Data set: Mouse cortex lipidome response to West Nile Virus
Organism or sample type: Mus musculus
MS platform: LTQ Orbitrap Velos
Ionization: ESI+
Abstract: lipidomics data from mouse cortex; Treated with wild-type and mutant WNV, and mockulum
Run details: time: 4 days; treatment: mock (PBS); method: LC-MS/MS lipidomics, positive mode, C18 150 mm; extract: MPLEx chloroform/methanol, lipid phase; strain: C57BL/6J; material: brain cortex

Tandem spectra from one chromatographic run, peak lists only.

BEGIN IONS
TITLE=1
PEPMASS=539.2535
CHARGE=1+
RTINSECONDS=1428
130.983 4
158.984 42
174.947 14
231.000 34
253.052 13
483.196 100
END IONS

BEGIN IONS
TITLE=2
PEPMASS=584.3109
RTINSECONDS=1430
253.134 14
261.027 8
340.966 11
342.288 12
344.176 10
441.899 11
442.879 100
443.738 80
444.464 11
455.307 16
457.166 17
507.375 9
511.441 9
526.455 11
528.267 59
565.477 41
566.403 32
567.323 24
END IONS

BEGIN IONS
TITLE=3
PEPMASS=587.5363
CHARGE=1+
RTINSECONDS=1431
304.318 68
305.272 64
306.297 34
321.117 18
341.403 21
342.407 42
395.459 39
396.311 74
446.689 53
447.361 60
489.407 49
513.608 23
527.345 44
538.548 21
542.538 20
545.322 33
569.522 100
570.501 20
END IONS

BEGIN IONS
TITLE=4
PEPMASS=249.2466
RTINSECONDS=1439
80.966 16
96.061 15
122.123 23
125.162 9
128.109 24
136.153 100
137.054 22
149.129 14
152.096 16
162.964 33
166.096 7
179.170 16
190.173 8
193.204 66
206.160 27
207.211 66
220.132 22
221.161 33
END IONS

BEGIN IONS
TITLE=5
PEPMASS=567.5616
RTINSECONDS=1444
183.968 16
187.852 22
249.192 17
283.353 38
284.343 79
285.210 76
286.349 25
302.086 21
371.094 19
423.403 17
426.423 100
495.499 64
522.774 36
533.589 24
540.185 22
549.537 99
550.331 33
551.362 32
END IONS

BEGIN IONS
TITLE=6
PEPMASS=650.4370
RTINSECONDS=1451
184.029 20
242.225 11
310.271 14
314.246 11
365.976 13
367.100 10
384.293 27
410.202 22
448.334 21
463.303 18
492.404 17
507.434 17
520.418 11
524.494 100
596.649 16
607.338 11
631.736 22
632.439 36
END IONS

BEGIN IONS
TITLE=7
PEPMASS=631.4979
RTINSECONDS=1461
180.099 2
194.115 7
206.115 25
208.130 10
220.130 24
221.137 3
234.145 3
236.126 2
250.141 40
318.240 15
320.256 6
334.235 14
336.251 2
349.246 3
363.262 3
490.360 2
631.501 100
END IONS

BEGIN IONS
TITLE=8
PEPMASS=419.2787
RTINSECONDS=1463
123.037 16
156.954 12
167.013 17
202.058 11
205.210 9
223.232 13
227.173 10
265.179 4
294.130 13
332.194 5
401.370 100
402.457 13
END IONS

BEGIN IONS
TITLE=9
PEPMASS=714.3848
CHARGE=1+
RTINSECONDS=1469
175.015 3
181.026 46
184.073 7
189.031 9
227.046 9
241.062 4
245.093 13
257.057 4
283.109 20
313.120 62
353.187 3
369.182 100
383.197 4
501.143 7
557.206 53
613.268 41
669.331 9
END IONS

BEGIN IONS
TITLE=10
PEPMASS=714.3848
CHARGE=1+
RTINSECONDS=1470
183.995 12
312.194 4
444.507 4
457.201 9
473.310 5
512.610 4
613.384 11
656.429 4
658.199 9
669.371 100
670.331 8
671.646 14
672.466 5
678.508 6
682.618 5
695.455 8
696.539 24
697.309 8
END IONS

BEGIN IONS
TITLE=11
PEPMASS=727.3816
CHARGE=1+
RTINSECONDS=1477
184.049 27
288.124 4
496.713 5
522.282 7
536.391 5
546.577 4
603.502 7
606.608 18
625.037 5
628.598 100
629.426 38
644.230 6
651.532 7
667.620 4
683.653 17
708.611 9
709.384 13
710.423 16
END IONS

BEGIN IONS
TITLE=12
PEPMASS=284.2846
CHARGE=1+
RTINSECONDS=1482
247.209 6
248.181 25
249.172 48
266.207 44
267.203 100
END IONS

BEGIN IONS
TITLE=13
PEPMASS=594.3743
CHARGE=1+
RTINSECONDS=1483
141.911 4
237.237 3
338.232 8
339.985 8
341.290 82
392.269 3
453.292 4
464.305 24
482.317 100
575.517 6
576.382 15
END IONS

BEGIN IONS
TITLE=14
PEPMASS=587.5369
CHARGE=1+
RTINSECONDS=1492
311.211 16
325.146 15
341.290 16
392.345 31
399.159 13
446.849 15
457.204 12
489.380 77
499.325 22
501.315 11
513.462 12
527.297 19
531.343 100
543.343 21
544.261 22
545.417 21
569.460 80
570.471 23
END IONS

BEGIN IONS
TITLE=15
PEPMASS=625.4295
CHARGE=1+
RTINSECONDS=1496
284.088 19
337.310 15
339.367 67
342.235 20
357.019 15
379.257 11
406.176 13
407.225 100
467.446 12
469.682 14
489.288 15
553.440 10
581.244 13
589.670 22
593.511 14
605.134 19
607.276 58
623.272 31
END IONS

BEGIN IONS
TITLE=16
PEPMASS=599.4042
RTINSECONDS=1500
219.174 92
220.177 100
221.180 38
END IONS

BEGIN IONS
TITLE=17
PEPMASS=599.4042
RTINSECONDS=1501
219.194 100
220.148 66
221.035 25
259.270 14
313.326 30
326.215 23
353.166 25
397.361 11
433.253 13
504.344 13
513.322 12
526.435 20
539.221 26
543.307 35
556.441 37
567.343 14
581.401 42
582.501 81
END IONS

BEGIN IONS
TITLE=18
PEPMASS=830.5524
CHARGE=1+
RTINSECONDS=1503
183.957 28
478.333 3
644.458 5
672.446 14
673.439 4
689.453 5
743.663 3
794.509 41
812.546 100
813.543 4
830.556 53
END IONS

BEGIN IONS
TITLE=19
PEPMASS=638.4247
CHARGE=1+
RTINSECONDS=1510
181.160 4
298.052 5
299.226 5
341.331 9
355.199 17
372.067 4
373.045 8
399.270 4
437.432 6
451.365 5
527.195 6
541.518 9
554.198 5
579.272 8
582.426 11
583.292 100
605.554 4
621.360 14
END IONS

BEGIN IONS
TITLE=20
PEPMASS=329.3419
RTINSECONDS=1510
91.115 5
98.984 100
141.947 5
171.122 4
174.992 18
176.989 9
184.206 6
185.208 12
187.111 9
226.886 5
255.122 8
END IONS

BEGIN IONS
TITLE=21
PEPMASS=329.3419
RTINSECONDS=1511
125.136 6
171.092 7
175.156 6
184.132 8
195.143 6
197.039 5
201.124 6
209.955 6
218.130 4
251.069 23
252.962 100
255.071 15
269.041 15
270.029 5
271.078 10
273.305 11
311.077 37
312.274 29
END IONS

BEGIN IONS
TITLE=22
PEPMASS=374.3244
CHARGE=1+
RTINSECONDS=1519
163.134 15
168.985 25
187.064 20
206.195 21
208.124 18
210.172 12
264.287 13
270.832 23
311.091 20
314.161 16
319.166 43
326.127 14
329.182 58
332.835 12
343.240 12
356.326 100
357.434 71
358.041 28
END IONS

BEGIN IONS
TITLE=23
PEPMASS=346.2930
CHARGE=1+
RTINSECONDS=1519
108.044 100
124.086 30
128.954 38
149.025 32
150.134 25
164.189 26
252.316 28
281.786 31
297.077 26
END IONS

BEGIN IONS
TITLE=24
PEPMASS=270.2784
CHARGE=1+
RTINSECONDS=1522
97.053 12
102.133 100
158.150 22
175.188 18
END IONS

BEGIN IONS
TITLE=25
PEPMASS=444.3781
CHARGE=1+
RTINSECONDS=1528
234.783 4
269.272 4
325.190 24
328.238 9
379.077 9
381.351 25
382.363 5
384.256 6
387.258 5
389.099 4
399.388 100
402.460 3
412.252 6
426.281 26
427.344 40
428.267 8
429.012 5
434.663 5
END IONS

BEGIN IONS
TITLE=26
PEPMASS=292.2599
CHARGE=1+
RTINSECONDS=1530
124.055 12
151.113 11
177.146 17
185.206 7
194.197 7
207.187 16
222.163 11
229.028 7
232.209 11
234.241 7
235.132 12
236.227 23
247.227 10
256.198 9
257.252 45
264.057 13
274.237 73
275.215 100
END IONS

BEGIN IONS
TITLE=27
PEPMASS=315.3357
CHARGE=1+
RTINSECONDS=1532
123.065 13
137.060 12
173.094 10
183.184 10
187.099 21
193.204 19
203.009 12
213.146 20
217.258 16
227.198 9
241.194 15
255.240 40
259.155 30
261.092 9
269.154 32
270.221 10
297.290 100
298.157 24
END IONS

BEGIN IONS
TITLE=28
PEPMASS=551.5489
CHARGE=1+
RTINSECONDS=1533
270.222 50
282.199 100
392.308 4
393.334 8
533.456 8
534.329 5
END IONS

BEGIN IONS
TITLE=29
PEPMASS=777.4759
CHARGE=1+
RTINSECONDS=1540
191.120 8
321.225 10
323.137 5
473.220 6
528.176 16
610.714 5
636.427 19
640.351 22
679.535 14
692.387 7
696.377 100
714.372 6
716.458 5
718.344 6
734.587 6
746.576 6
759.402 17
760.402 10
END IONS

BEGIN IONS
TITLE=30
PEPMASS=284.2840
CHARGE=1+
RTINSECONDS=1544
150.124 4
164.085 4
166.115 3
185.149 4
199.186 4
227.212 3
247.188 6
248.203 57
249.197 51
265.293 4
266.230 100
267.225 95
END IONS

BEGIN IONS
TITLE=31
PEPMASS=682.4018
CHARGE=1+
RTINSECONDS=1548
353.188 29
525.217 7
581.279 51
637.341 100
END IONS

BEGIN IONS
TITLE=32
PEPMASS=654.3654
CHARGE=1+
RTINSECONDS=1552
160.088 15
284.821 22
371.309 17
484.394 21
510.373 62
511.270 38
536.554 22
567.500 21
592.545 29
593.229 100
594.369 23
598.342 18
612.331 22
625.454 24
632.838 36
636.290 32
637.351 16
644.902 46
END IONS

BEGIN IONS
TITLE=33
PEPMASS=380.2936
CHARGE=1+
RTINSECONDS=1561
212.125 5
268.075 100
324.245 65
363.190 4
END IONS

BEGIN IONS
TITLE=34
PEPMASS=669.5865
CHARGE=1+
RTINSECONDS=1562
264.702 11
300.809 12
341.163 18
358.060 11
402.386 11
472.378 15
479.335 10
504.295 10
526.428 15
571.561 33
609.383 16
611.366 12
613.387 100
614.130 11
622.745 12
633.529 20
651.320 51
660.052 12
END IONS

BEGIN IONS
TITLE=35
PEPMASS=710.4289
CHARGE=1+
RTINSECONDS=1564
569.493 9
589.674 4
612.555 5
625.470 4
637.338 100
692.487 5
END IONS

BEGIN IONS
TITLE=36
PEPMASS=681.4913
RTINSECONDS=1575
341.296 17
356.106 11
375.388 17
547.067 12
583.676 10
585.030 9
596.427 13
597.786 9
617.562 14
628.202 9
635.482 10
638.381 18
651.238 9
654.604 10
663.451 91
664.621 10
671.982 11
673.023 100
END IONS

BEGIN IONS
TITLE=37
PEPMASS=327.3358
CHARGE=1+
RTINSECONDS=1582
169.202 5
175.049 6
183.113 3
219.134 3
237.212 6
251.014 100
253.258 5
255.269 4
265.265 4
267.059 7
268.238 6
271.210 6
281.256 46
291.273 8
299.110 14
309.268 35
END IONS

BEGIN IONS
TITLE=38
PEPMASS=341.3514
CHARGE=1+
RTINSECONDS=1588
95.134 11
123.066 10
151.056 12
187.177 14
229.128 8
253.214 10
269.244 37
277.920 10
281.304 13
285.260 46
296.271 20
299.000 14
305.177 19
306.317 9
309.303 12
323.227 100
324.170 19
325.036 13
END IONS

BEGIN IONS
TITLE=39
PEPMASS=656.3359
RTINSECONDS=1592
515.512 6
613.423 6
638.454 12
639.395 100
END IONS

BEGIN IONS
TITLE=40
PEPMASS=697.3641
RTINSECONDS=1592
120.966 4
525.179 5
577.517 11
581.243 5
599.501 14
637.303 100
638.311 6
END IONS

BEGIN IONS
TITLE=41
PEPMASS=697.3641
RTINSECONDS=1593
577.540 13
584.990 3
599.587 63
637.285 100
638.221 5
639.257 4
652.666 3
654.132 5
675.572 4
679.406 7
680.390 4
END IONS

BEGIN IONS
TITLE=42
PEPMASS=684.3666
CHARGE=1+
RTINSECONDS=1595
149.045 66
167.055 10
178.041 13
206.073 9
221.084 35
225.042 46
239.094 25
281.052 14
285.010 42
299.061 18
324.986 10
341.017 60
355.071 22
359.028 100
393.085 9
394.088 11
400.984 19
639.310 90
END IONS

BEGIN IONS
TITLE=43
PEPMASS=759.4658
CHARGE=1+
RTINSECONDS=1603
217.093 10
219.104 22
281.066 5
430.121 4
468.218 30
504.119 5
524.276 100
574.347 7
605.593 7
629.183 7
630.249 67
686.314 19
701.679 3
741.391 12
742.564 13
759.457 5
END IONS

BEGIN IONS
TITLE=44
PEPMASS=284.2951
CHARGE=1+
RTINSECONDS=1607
157.192 3
164.081 4
178.196 4
199.168 4
213.272 4
227.235 3
247.184 8
248.201 52
249.193 51
265.306 3
266.212 96
267.197 100
END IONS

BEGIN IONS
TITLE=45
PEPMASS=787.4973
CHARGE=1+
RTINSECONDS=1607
110.060 20
184.073 14
204.057 18
221.084 100
222.087 38
282.072 7
287.092 7
305.105 8
306.110 6
311.294 10
312.298 10
341.304 24
342.308 28
549.335 11
628.393 9
646.405 25
726.371 46
769.413 8
END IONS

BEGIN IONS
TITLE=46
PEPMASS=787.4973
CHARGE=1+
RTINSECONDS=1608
220.980 8
222.024 4
239.118 10
240.004 3
311.349 5
521.112 3
524.439 4
548.327 26
549.422 43
646.537 7
702.798 3
744.422 18
769.484 100
770.475 16
END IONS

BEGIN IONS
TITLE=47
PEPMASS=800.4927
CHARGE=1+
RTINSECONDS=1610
203.984 3
221.034 7
239.033 15
562.390 59
579.443 4
659.554 5
677.488 3
702.505 3
713.476 10
741.290 4
757.385 8
782.422 100
783.476 7
END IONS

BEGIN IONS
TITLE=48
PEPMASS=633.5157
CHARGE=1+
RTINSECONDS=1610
95.085 5
109.101 3
194.115 83
206.115 5
220.130 100
318.240 13
320.256 12
336.250 13
633.517 24
END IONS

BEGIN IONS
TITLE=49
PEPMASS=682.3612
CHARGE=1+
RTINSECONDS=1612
315.187 11
380.070 12
399.279 14
425.443 13
427.309 18
477.361 11
483.423 19
563.731 16
585.713 19
609.108 28
610.414 14
625.669 12
627.434 13
638.569 11
639.405 21
649.101 12
665.518 100
673.947 14
END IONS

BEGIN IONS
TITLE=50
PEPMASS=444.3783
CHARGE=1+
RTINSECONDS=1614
184.035 11
188.040 11
290.217 19
311.267 14
314.216 13
325.391 12
355.362 11
370.059 16
381.183 27
384.460 23
386.187 20
388.145 12
399.231 30
399.895 14
401.058 12
414.460 18
426.519 100
427.307 48
END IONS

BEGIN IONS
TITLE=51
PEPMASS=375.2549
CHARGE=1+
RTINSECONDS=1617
170.043 13
172.149 3
206.029 27
236.265 4
292.165 48
358.214 100
END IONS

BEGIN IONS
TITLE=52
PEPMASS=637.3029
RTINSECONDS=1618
133.086 2
147.116 3
337.023 6
353.186 2
393.085 13
449.148 9
469.116 3
525.179 19
581.241 48
637.304 100
END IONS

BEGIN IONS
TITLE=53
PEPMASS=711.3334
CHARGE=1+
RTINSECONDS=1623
307.364 29
349.227 24
483.328 23
504.333 31
523.467 27
587.580 23
591.682 50
592.553 22
612.642 34
613.548 58
624.508 48
626.454 46
652.734 23
653.668 29
665.602 68
667.476 52
692.795 50
693.509 100
END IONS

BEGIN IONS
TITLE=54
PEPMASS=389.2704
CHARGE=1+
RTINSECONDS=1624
170.004 10
205.981 26
250.173 3
306.163 49
372.199 100
END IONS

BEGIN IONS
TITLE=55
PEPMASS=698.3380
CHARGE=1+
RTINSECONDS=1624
99.026 12
218.118 3
329.096 16
330.100 13
353.000 6
385.159 4
409.062 16
410.067 13
485.096 3
486.098 9
541.156 30
542.159 69
597.218 20
598.222 100
654.285 33
END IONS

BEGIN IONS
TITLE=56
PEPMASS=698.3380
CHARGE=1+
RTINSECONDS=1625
569.183 3
582.385 3
599.476 4
600.524 15
601.598 12
636.170 4
639.688 3
653.277 10
654.259 100
655.178 10
680.739 7
681.533 14
682.480 3
END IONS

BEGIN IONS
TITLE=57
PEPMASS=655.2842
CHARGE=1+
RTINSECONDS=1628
99.026 3
329.096 4
330.100 6
331.092 7
409.063 3
410.066 5
411.062 10
487.097 3
542.159 16
543.158 53
598.222 15
599.221 100
655.284 45
END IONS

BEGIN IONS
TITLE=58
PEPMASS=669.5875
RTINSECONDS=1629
172.067 10
256.154 7
263.209 9
280.250 28
296.250 22
298.290 34
305.247 11
306.138 13
329.195 7
332.267 18
354.291 32
372.412 11
469.359 7
571.576 10
593.469 10
611.469 100
626.562 9
651.516 39
END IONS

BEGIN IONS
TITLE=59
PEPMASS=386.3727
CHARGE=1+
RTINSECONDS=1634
94.998 5
109.101 7
128.953 11
153.829 6
204.057 100
206.072 15
227.062 7
234.222 8
234.863 6
326.238 7
368.340 11
369.378 6
370.228 46
END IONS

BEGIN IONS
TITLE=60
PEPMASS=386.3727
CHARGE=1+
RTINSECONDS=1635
107.983 5
211.111 14
220.211 21
236.089 8
239.059 9
248.202 10
274.337 9
276.263 5
278.012 8
300.861 12
312.379 6
327.292 7
330.188 67
331.118 12
351.306 15
368.204 100
369.407 9
370.295 22
END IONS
